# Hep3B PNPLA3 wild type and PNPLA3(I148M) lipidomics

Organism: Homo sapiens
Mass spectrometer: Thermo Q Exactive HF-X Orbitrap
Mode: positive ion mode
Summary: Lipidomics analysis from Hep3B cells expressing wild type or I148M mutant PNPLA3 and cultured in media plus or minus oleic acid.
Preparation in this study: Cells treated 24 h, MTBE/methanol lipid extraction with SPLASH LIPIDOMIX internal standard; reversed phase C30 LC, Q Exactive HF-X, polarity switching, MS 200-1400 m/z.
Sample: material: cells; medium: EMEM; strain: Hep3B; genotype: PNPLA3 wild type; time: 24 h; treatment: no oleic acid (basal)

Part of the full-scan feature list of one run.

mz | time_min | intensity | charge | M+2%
759.592 | 18.32 | 8.0e5 | - | -
493.425 | 18.32 | 7.2e5 | 1 | -
423.383 | 18.32 | 6.8e5 | - | -
794.686 | 18.32 | 5.7e5 | 1 | -
521.456 | 18.32 | 5.5e5 | - | -
717.608 | 18.33 | 1.1e6 | 1 | -
727.620 | 18.33 | 9.0e5 | 1 | -
313.274 | 18.33 | 5.9e5 | - | -
652.660 | 18.35 | 1.6e6 | 1 | -
769.632 | 18.36 | 2.9e6 | 1 | 11
871.737 | 18.36 | 1.4e6 | - | -
785.608 | 18.36 | 8.3e5 | - | -
866.780 | 18.38 | 2.2e6 | 1 | 25
940.740 | 18.38 | 1.6e6 | 1 | -
687.571 | 18.38 | 1.3e6 | 1 | -
893.794 | 18.38 | 1.3e6 | 1 | -
549.488 | 18.38 | 8.4e5 | 1 | -
1423.964 | 18.39 | 2.1e6 | 1 | 42
899.729 | 18.39 | 1.4e6 | - | -
1445.943 | 18.39 | 1.3e6 | 1 | 58
840.765 | 18.39 | 1.1e6 | 1 | -
662.681 | 18.39 | 1.0e6 | 1 | -
966.754 | 18.39 | 9.2e5 | 1 | 46
1376.959 | 18.39 | 7.9e5 | 1 | 38
551.504 | 18.39 | 6.7e5 | 1 | -
369.352 | 18.41 | 3.0e6 | 1 | -
1491.006 | 18.41 | 2.6e6 | 1 | -
1032.821 | 18.41 | 7.8e5 | 1 | -
605.550 | 18.42 | 6.8e5 | 1 | -
750.733 | 18.44 | 6.4e5 | - | -
1058.836 | 18.46 | 1.5e6 | 1 | 26
1452.990 | 18.46 | 6.1e5 | 1 | -
840.708 | 18.47 | 3.4e6 | 1 | 32
898.725 | 18.47 | 2.6e6 | - | -
1402.976 | 18.47 | 2.3e6 | 1 | 45
819.646 | 18.47 | 6.8e5 | 1 | -
909.745 | 18.47 | 6.0e5 | 1 | -
814.692 | 18.49 | 3.7e6 | - | -
887.689 | 18.49 | 1.4e6 | 1 | 17
903.662 | 18.49 | 1.3e6 | 1 | 25
776.748 | 18.49 | 1.3e6 | 1 | -
865.709 | 18.49 | 7.7e5 | - | -
670.633 | 18.49 | 5.5e5 | - | -
1450.983 | 18.50 | 9.9e5 | - | -
914.781 | 18.50 | 8.9e5 | 1 | -
1471.955 | 18.50 | 7.3e5 | 1 | -
888.765 | 18.50 | 6.6e5 | 1 | -
383.331 | 18.52 | 1.3e6 | - | -
367.336 | 18.52 | 7.4e5 | - | -
1350.375 | 18.53 | 6.1e5 | 1 | -
871.736 | 18.55 | 7.4e5 | - | -
522.561 | 18.55 | 6.9e5 | - | -
1428.990 | 18.56 | 2.7e6 | 1 | 40
658.647 | 18.56 | 2.4e6 | 1 | -
680.703 | 18.56 | 1.7e6 | 1 | -
866.780 | 18.56 | 1.4e6 | 1 | -
1364.960 | 18.58 | 2.7e6 | 1 | 36
234.097 | 18.58 | 8.8e5 | - | -
840.764 | 18.58 | 7.8e5 | - | -
802.695 | 18.61 | 5.7e5 | 1 | -
921.696 | 18.61 | 5.7e5 | - | -
916.739 | 18.62 | 2.6e6 | 1 | -
1395.928 | 18.62 | 9.8e5 | 1 | -
872.711 | 18.64 | 5.3e6 | 1 | 17
846.695 | 18.64 | 3.6e6 | 1 | -
942.755 | 18.64 | 2.5e6 | 1 | 34
1373.949 | 18.64 | 2.0e6 | 1 | 39
804.683 | 18.64 | 1.8e6 | 1 | 16
830.698 | 18.64 | 1.3e6 | 1 | -
891.782 | 18.64 | 5.3e5 | - | -
1517.022 | 18.65 | 1.8e6 | 1 | -
864.765 | 18.65 | 7.4e5 | - | -
947.710 | 18.65 | 5.5e5 | 1 | -
972.771 | 18.65 | 5.4e5 | 1 | -
384.326 | 18.67 | 7.6e5 | - | -
1455.006 | 18.68 | 1.7e6 | 1 | 46
685.555 | 18.68 | 7.7e5 | 1 | -
916.795 | 18.68 | 6.2e5 | 1 | -
369.351 | 18.69 | 4.2e6 | 1 | 6
660.665 | 18.69 | 2.2e6 | 1 | 26
795.647 | 18.69 | 1.7e6 | 1 | -
700.659 | 18.69 | 1.4e6 | - | -
757.631 | 18.69 | 1.0e6 | 1 | 27
277.216 | 18.69 | 9.4e5 | - | -
940.797 | 18.69 | 5.4e5 | - | -
752.676 | 18.71 | 5.3e6 | 1 | 15
678.676 | 18.71 | 3.7e6 | 1 | 14
871.678 | 18.71 | 3.0e6 | - | -
1421.941 | 18.71 | 2.4e6 | 1 | -
663.571 | 18.71 | 1.7e6 | 1 | -
726.660 | 18.71 | 1.6e6 | 1 | 21
783.646 | 18.71 | 1.2e6 | 1 | -
828.710 | 18.71 | 1.1e6 | - | -
295.227 | 18.71 | 1.0e6 | - | -
722.713 | 18.71 | 5.6e5 | - | -
1399.964 | 18.72 | 5.7e6 | 1 | 37
778.692 | 18.72 | 5.5e6 | 1 | 18
845.663 | 18.72 | 3.3e6 | - | -
897.694 | 18.72 | 1.5e6 | - | -
861.637 | 18.72 | 1.4e6 | 1 | -
941.804 | 18.72 | 1.3e6 | - | -
887.652 | 18.72 | 9.3e5 | 1 | -
848.700 | 18.72 | 6.5e5 | 1 | -
896.741 | 18.72 | 5.7e5 | - | -
967.820 | 18.74 | 1.6e6 | - | -
650.681 | 18.75 | 6.1e5 | 1 | -
890.779 | 18.75 | 6.0e5 | - | -
573.487 | 18.77 | 1.4e6 | - | -
942.808 | 18.77 | 8.5e5 | - | -
776.749 | 18.77 | 6.5e5 | 1 | -
923.726 | 18.77 | 5.4e5 | - | -
1493.022 | 18.78 | 7.2e6 | 1 | -
1425.979 | 18.78 | 6.3e6 | 1 | 40
1447.957 | 18.78 | 2.6e6 | 1 | -
764.747 | 18.78 | 8.3e5 | 1 | -
790.760 | 18.80 | 1.4e6 | 1 | 16
894.811 | 18.80 | 1.2e6 | 1 | 25
921.826 | 18.80 | 5.7e5 | - | -
1476.997 | 18.81 | 8.8e5 | - | -
922.723 | 18.81 | 8.8e5 | - | -
883.734 | 18.81 | 7.6e5 | 1 | -
902.818 | 18.81 | 7.2e5 | - | -
1426.390 | 18.81 | 7.0e5 | 1 | -
858.693 | 18.83 | 1.4e6 | 1 | -
995.786 | 18.83 | 9.4e5 | 1 | -
923.714 | 18.83 | 8.3e5 | - | -
1378.976 | 18.83 | 7.9e5 | 1 | 43
855.727 | 18.83 | 7.6e5 | - | -
994.785 | 18.83 | 6.2e5 | - | -
866.778 | 18.83 | 6.1e5 | 1 | -
968.770 | 18.84 | 3.1e6 | 1 | 37
682.615 | 18.84 | 7.6e5 | - | -
805.714 | 18.86 | 1.7e6 | - | -
809.662 | 18.86 | 6.7e5 | 1 | -
942.755 | 18.87 | 6.0e6 | 1 | -
1404.991 | 18.87 | 2.4e6 | 1 | 43
947.711 | 18.87 | 8.9e5 | 1 | -
488.482 | 18.87 | 5.6e5 | - | -
1451.995 | 18.89 | 3.3e6 | 1 | 37
1473.972 | 18.89 | 1.5e6 | 1 | 64
968.824 | 18.89 | 1.2e6 | 1 | -
599.503 | 18.89 | 8.1e5 | - | -
689.584 | 18.89 | 5.8e5 | - | -
1431.006 | 18.95 | 5.2e6 | 1 | 40
821.663 | 18.95 | 3.6e6 | 1 | -
847.677 | 18.95 | 3.2e6 | 1 | 21
1000.803 | 18.95 | 1.2e6 | 1 | -
837.637 | 18.95 | 1.1e6 | 1 | -
863.651 | 18.95 | 9.7e5 | 1 | -
1413.978 | 18.95 | 8.2e5 | - | -
899.767 | 18.95 | 5.4e5 | 1 | -
874.696 | 18.96 | 1.4e6 | 1 | -
889.668 | 18.96 | 8.1e5 | 1 | -
896.711 | 18.96 | 7.2e5 | 1 | 69
924.767 | 18.96 | 6.4e5 | 1 | -
1481.021 | 18.98 | 6.5e5 | 1 | -
868.792 | 18.98 | 6.3e5 | 1 | -
1495.036 | 18.99 | 5.8e6 | 1 | -
419.315 | 18.99 | 1.1e6 | - | -
1479.015 | 18.99 | 6.8e5 | - | -
1340.958 | 18.99 | 5.8e5 | 1 | -
790.589 | 19.01 | 6.4e5 | - | -
787.622 | 19.02 | 5.6e6 | 1 | 27
848.733 | 19.02 | 5.3e6 | 1 | 15
1457.021 | 19.02 | 4.8e6 | 1 | 41
682.614 | 19.02 | 1.7e6 | - | -
367.336 | 19.02 | 1.3e6 | - | -
297.242 | 19.02 | 1.2e6 | - | -
772.937 | 19.02 | 8.4e5 | - | -
878.817 | 19.02 | 7.0e5 | - | -
1439.997 | 19.02 | 6.7e5 | - | -
904.830 | 19.02 | 6.1e5 | 1 | -
949.725 | 19.02 | 5.8e5 | - | -
368.339 | 19.02 | 5.4e5 | - | -
813.637 | 19.04 | 5.4e6 | 1 | 19
1515.349 | 19.04 | 2.1e6 | 1 | 67
834.756 | 19.04 | 1.6e6 | - | -
1567.381 | 19.04 | 1.4e6 | 1 | 75
1520.305 | 19.04 | 1.3e6 | 1 | 89
1519.035 | 19.04 | 1.0e6 | 1 | -
873.709 | 19.04 | 9.9e5 | - | -
786.222 | 19.04 | 8.2e5 | - | -
760.522 | 19.04 | 8.0e5 | - | -
799.274 | 19.04 | 7.7e5 | - | -
290.269 | 19.04 | 7.2e5 | - | -
760.676 | 19.04 | 7.0e5 | - | -
218.211 | 19.04 | 6.6e5 | - | -
339.289 | 19.04 | 6.6e5 | - | -
687.568 | 19.04 | 6.2e5 | - | -
1563.297 | 19.04 | 6.0e5 | - | -
549.488 | 19.05 | 5.7e6 | 1 | -
822.717 | 19.05 | 5.7e6 | 1 | 18
547.472 | 19.05 | 5.3e6 | 1 | -
369.351 | 19.05 | 4.9e6 | 1 | -
745.629 | 19.05 | 4.8e6 | 1 | 16
944.770 | 19.05 | 4.5e6 | - | -
467.409 | 19.05 | 4.0e6 | 1 | -
1541.365 | 19.05 | 2.1e6 | 1 | 76
808.739 | 19.05 | 2.1e6 | 1 | -
796.701 | 19.05 | 2.0e6 | 1 | 23
854.723 | 19.05 | 1.9e6 | 1 | -
576.506 | 19.05 | 1.6e6 | - | -
761.605 | 19.05 | 1.4e6 | 1 | 36
1489.335 | 19.05 | 1.1e6 | 1 | 62
709.624 | 19.05 | 1.1e6 | - | -
214.422 | 19.05 | 1.1e6 | - | -
1572.337 | 19.05 | 1.0e6 | 1 | 60
1494.289 | 19.05 | 1.0e6 | 1 | -
338.342 | 19.05 | 9.4e5 | - | -
1594.398 | 19.05 | 8.9e5 | 1 | -
279.232 | 19.05 | 6.7e5 | - | -
703.540 | 19.05 | 6.2e5 | - | -
1499.991 | 19.05 | 5.8e5 | 1 | -
493.425 | 19.07 | 5.1e6 | 1 | -
994.785 | 19.07 | 4.3e6 | 1 | 38
523.473 | 19.07 | 3.5e6 | 1 | -
1402.982 | 19.07 | 3.1e6 | 1 | -
906.754 | 19.07 | 2.2e6 | 1 | -
520.509 | 19.07 | 1.8e6 | 1 | -
1366.976 | 19.07 | 1.8e6 | 1 | -
1546.318 | 19.07 | 1.6e6 | 1 | -
1375.963 | 19.07 | 1.3e6 | 1 | 33
750.696 | 19.07 | 1.0e6 | - | -
383.330 | 19.07 | 9.2e5 | - | -
782.722 | 19.07 | 8.3e5 | - | -
802.764 | 19.07 | 6.4e5 | - | -
1392.990 | 19.08 | 6.9e6 | 1 | -
1396.000 | 19.08 | 1.0e6 | - | -
724.681 | 19.08 | 8.7e5 | - | -
841.656 | 19.08 | 6.1e5 | - | -
945.772 | 19.10 | 3.5e6 | - | -
778.763 | 19.10 | 3.5e6 | 1 | -
1423.957 | 19.10 | 1.6e6 | 1 | -
973.725 | 19.10 | 1.1e6 | - | -
804.779 | 19.11 | 5.0e6 | 1 | 21
830.725 | 19.11 | 3.3e6 | 1 | -
519.441 | 19.11 | 1.6e6 | 1 | -
689.628 | 19.11 | 7.4e5 | - | -
1521.047 | 19.11 | 7.4e5 | - | -
823.678 | 19.13 | 7.4e6 | 1 | -
1401.979 | 19.13 | 3.9e6 | - | -
804.712 | 19.13 | 2.9e6 | - | -
1000.802 | 19.13 | 2.9e6 | 1 | 19
839.652 | 19.13 | 2.4e6 | 1 | -
892.738 | 19.13 | 1.6e6 | - | -
1593.396 | 19.13 | 7.6e5 | - | -
874.750 | 19.14 | 2.0e6 | 1 | 31
518.493 | 19.14 | 9.0e5 | - | -
1483.035 | 19.14 | 8.8e5 | 1 | 62
573.487 | 19.16 | 1.5e6 | 1 | -
900.713 | 19.16 | 1.4e6 | - | -
932.770 | 19.16 | 1.2e6 | - | -
860.770 | 19.16 | 9.9e5 | - | -
1427.994 | 19.17 | 7.4e6 | 1 | 43
873.694 | 19.17 | 3.8e6 | 1 | -
847.676 | 19.17 | 2.8e6 | 1 | -
1449.972 | 19.17 | 2.8e6 | 1 | -
688.624 | 19.17 | 1.5e6 | - | -
889.668 | 19.17 | 1.4e6 | 1 | -
865.663 | 19.17 | 9.4e5 | - | -
916.795 | 19.17 | 5.4e5 | - | -
925.770 | 19.19 | 7.5e5 | - | -
546.285 | 19.19 | 7.1e5 | - | -
1454.009 | 19.23 | 6.7e6 | 1 | 42
754.692 | 19.23 | 4.9e6 | 1 | 12
601.519 | 19.23 | 3.4e6 | 1 | -
1475.986 | 19.23 | 2.9e6 | 1 | 62
698.665 | 19.23 | 1.2e6 | - | -
724.681 | 19.23 | 1.1e6 | - | -
901.646 | 19.25 | 2.2e6 | 1 | -
671.503 | 19.25 | 1.2e6 | - | -
535.378 | 19.25 | 1.2e6 | - | -
603.440 | 19.25 | 1.1e6 | 1 | -
713.549 | 19.25 | 1.1e6 | 1 | -
1656.395 | 19.25 | 7.5e5 | 1 | -
591.440 | 19.25 | 7.2e5 | - | -
441.299 | 19.25 | 6.6e5 | - | -
727.566 | 19.25 | 6.4e5 | - | -
936.743 | 19.26 | 3.8e6 | 1 | 24
781.613 | 19.26 | 1.3e6 | - | -
467.316 | 19.26 | 1.0e6 | - | -
739.568 | 19.26 | 9.4e5 | 1 | -
399.252 | 19.26 | 9.0e5 | - | -
659.511 | 19.26 | 8.5e5 | - | -
645.489 | 19.26 | 7.7e5 | - | -
664.696 | 19.26 | 7.4e5 | - | -
577.425 | 19.26 | 7.2e5 | - | -
959.788 | 19.26 | 6.2e5 | - | -
523.378 | 19.26 | 6.0e5 | - | -
1682.409 | 19.26 | 5.6e5 | - | -
373.237 | 19.26 | 5.3e5 | - | -
933.773 | 19.28 | 1.1e6 | - | -
551.503 | 19.28 | 1.0e6 | 1 | -
1250.137 | 19.28 | 1.0e6 | 1 | 48
991.715 | 19.28 | 6.9e5 | 1 | -
949.725 | 19.29 | 2.6e6 | 1 | 27
1000.801 | 19.29 | 2.1e6 | 1 | -
975.740 | 19.29 | 1.6e6 | 1 | -
965.699 | 19.29 | 1.1e6 | 1 | -
1267.156 | 19.29 | 8.7e5 | 1 | -
997.802 | 19.31 | 3.6e6 | 1 | 19
996.801 | 19.31 | 3.6e6 | - | -
892.796 | 19.31 | 7.8e5 | 1 | -
1415.993 | 19.31 | 7.6e5 | - | -
1565.413 | 19.31 | 6.7e5 | - | -
1500.067 | 19.31 | 6.2e5 | - | -
1433.021 | 19.32 | 4.0e6 | 1 | 40
1407.005 | 19.32 | 1.2e6 | 1 | -
1222.104 | 19.32 | 7.9e5 | 1 | -
958.785 | 19.32 | 7.7e5 | - | -
1023.817 | 19.32 | 7.3e5 | - | -
589.519 | 19.32 | 6.1e5 | - | -
811.678 | 19.34 | 5.7e6 | 1 | 27
862.748 | 19.34 | 1.9e6 | 1 | -
942.701 | 19.34 | 1.4e6 | - | -
900.764 | 19.34 | 1.4e6 | - | -
761.588 | 19.34 | 1.1e6 | - | -
1480.023 | 19.34 | 7.3e5 | 1 | -
861.695 | 19.34 | 5.9e5 | - | -
925.725 | 19.35 | 5.2e6 | - | -
1497.051 | 19.35 | 4.1e6 | 1 | 42
535.472 | 19.35 | 2.3e6 | 1 | -
827.652 | 19.35 | 1.8e6 | 1 | 21
976.795 | 19.35 | 1.5e6 | 1 | -
561.487 | 19.35 | 1.1e6 | - | -
545.456 | 19.35 | 8.1e5 | - | -
876.801 | 19.35 | 5.4e5 | - | -
785.662 | 19.37 | 5.9e6 | 1 | 19
856.739 | 19.37 | 5.5e6 | 1 | -
915.684 | 19.37 | 4.2e6 | 1 | -
950.779 | 19.37 | 2.8e6 | 1 | -
801.637 | 19.37 | 2.0e6 | 1 | -
836.731 | 19.37 | 1.9e6 | 1 | -
495.440 | 19.37 | 1.3e6 | 1 | -
509.456 | 19.37 | 1.2e6 | - | -
507.441 | 19.37 | 1.2e6 | 1 | -
595.471 | 19.37 | 7.5e5 | - | -
938.785 | 19.37 | 7.4e5 | 1 | -
1267.141 | 19.37 | 7.2e5 | - | -
562.491 | 19.37 | 6.7e5 | - | -
726.691 | 19.37 | 6.4e5 | - | -
1684.446 | 19.37 | 5.4e5 | - | -
1659.436 | 19.37 | 5.4e5 | - | -
790.693 | 19.37 | 5.4e5 | - | -
1721.461 | 19.37 | 5.3e5 | - | -
873.693 | 19.38 | 7.4e6 | 1 | -
1459.037 | 19.38 | 4.8e6 | 1 | 51
889.668 | 19.38 | 3.0e6 | 1 | -
924.768 | 19.38 | 2.2e6 | 1 | -
912.766 | 19.38 | 1.1e6 | - | -
563.503 | 19.38 | 9.9e5 | 1 | -
504.041 | 19.38 | 8.1e5 | - | -
889.768 | 19.38 | 7.8e5 | - | -
623.503 | 19.38 | 6.6e5 | - | -
391.284 | 19.38 | 6.4e5 | - | -
313.143 | 19.38 | 5.6e5 | - | -
523.472 | 19.40 | 2.3e6 | - | -
778.765 | 19.40 | 1.3e6 | - | -
759.644 | 19.40 | 1.2e6 | - | -
481.425 | 19.40 | 1.0e6 | - | -
217.104 | 19.40 | 8.1e5 | - | -
1442.007 | 19.40 | 6.9e5 | - | -
804.780 | 19.40 | 6.5e5 | - | -
551.503 | 19.41 | 8.4e5 | - | -
724.604 | 19.43 | 1.9e6 | 1 | -
1022.816 | 19.44 | 2.0e6 | 1 | 45
798.666 | 19.44 | 1.2e6 | - | -
888.764 | 19.44 | 1.0e6 | - | -
747.663 | 19.44 | 9.6e5 | - | -
937.788 | 19.44 | 8.6e5 | - | -
1005.856 | 19.44 | 5.9e5 | 1 | -
909.772 | 19.46 | 4.2e6 | - | -
951.741 | 19.46 | 3.1e6 | 1 | 27
1485.050 | 19.46 | 1.2e6 | 1 | 47
967.715 | 19.46 | 8.7e5 | 1 | -
913.726 | 19.46 | 8.1e5 | 1 | -
760.674 | 19.46 | 7.9e5 | - | -
1002.812 | 19.46 | 7.2e5 | 1 | -
882.755 | 19.47 | 7.4e6 | 1 | -
996.801 | 19.47 | 5.7e6 | 1 | -
369.351 | 19.47 | 3.6e6 | 1 | -
837.694 | 19.47 | 2.9e6 | 1 | 18
1565.414 | 19.47 | 2.3e6 | 1 | 65
682.614 | 19.47 | 1.3e6 | - | -
853.668 | 19.47 | 8.2e5 | - | -
887.710 | 19.47 | 8.0e5 | 1 | -
760.690 | 19.47 | 7.8e5 | - | -
1001.755 | 19.47 | 6.2e5 | - | -
1395.006 | 19.49 | 5.7e6 | 1 | 33
926.728 | 19.49 | 2.9e6 | - | -
941.699 | 19.49 | 2.0e6 | - | -
863.709 | 19.49 | 1.5e6 | 1 | 22
1548.386 | 19.49 | 1.2e6 | 1 | 49
964.910 | 19.49 | 9.9e5 | - | -
1377.981 | 19.49 | 9.9e5 | - | -
931.916 | 19.49 | 8.0e5 | 1 | -
970.785 | 19.50 | 3.0e6 | 1 | -
1404.999 | 19.50 | 1.6e6 | - | -
1368.989 | 19.50 | 1.2e6 | 1 | -
516.514 | 19.50 | 7.6e5 | - | -
